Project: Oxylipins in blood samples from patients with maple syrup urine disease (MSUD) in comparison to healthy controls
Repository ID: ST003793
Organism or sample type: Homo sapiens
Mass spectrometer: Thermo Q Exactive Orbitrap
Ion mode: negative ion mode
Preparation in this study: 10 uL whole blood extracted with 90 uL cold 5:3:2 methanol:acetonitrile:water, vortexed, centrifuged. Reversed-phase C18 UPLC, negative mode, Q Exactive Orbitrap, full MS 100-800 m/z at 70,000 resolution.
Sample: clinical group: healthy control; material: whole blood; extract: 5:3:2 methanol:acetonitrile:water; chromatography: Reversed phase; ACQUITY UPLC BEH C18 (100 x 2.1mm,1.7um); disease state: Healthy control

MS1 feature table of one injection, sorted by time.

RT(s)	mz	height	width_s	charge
280	489.359	1.6e5	3	1
281	321.244	2.8e5	5	1
281	317.212	4.5e5	3	1
281	614.346	4.3e5	3	1
281	410.268	2.2e5	3	1
281	339.254	2.1e5	3	1
281	540.294	2.0e5	3	1
281	223.170	1.0e5	2	-
281	529.305	9.7e4	3	-
281	441.253	3.8e5	3	1
281	540.352	3.5e5	3	1
281	159.975	3.5e5	215	-
281	566.250	1.8e5	3	1
281	144.102	1.7e5	3	-
281	485.279	1.5e5	3	1
281	428.374	1.4e5	2	1
281	188.092	1.2e5	2	-
281	497.167	1.0e5	8	-
281	788.455	1.0e5	2	-
281	351.254	9.7e4	7	-
281	479.338	9.6e4	6	1
281	327.254	9.5e4	3	-
281	426.359	8.4e4	3	-
281	462.336	8.0e4	2	-
281	691.001	6.9e4	24	-
282	590.347	5.1e5	3	1
282	612.254	2.0e5	3	-
282	580.407	1.3e5	2	1
282	329.270	1.2e5	2	-
282	606.236	1.1e5	2	-
282	510.319	1.1e5	3	1
282	608.339	5.9e4	2	-
282	506.250	9.5e4	3	-
282	534.237	9.3e4	2	-
282	590.258	8.7e4	3	-
282	576.204	7.9e4	2	1
283	283.228	2.4e5	6	1
283	479.302	1.1e5	3	-
283	722.406	9.3e4	3	-
283	693.997	8.2e4	26	-
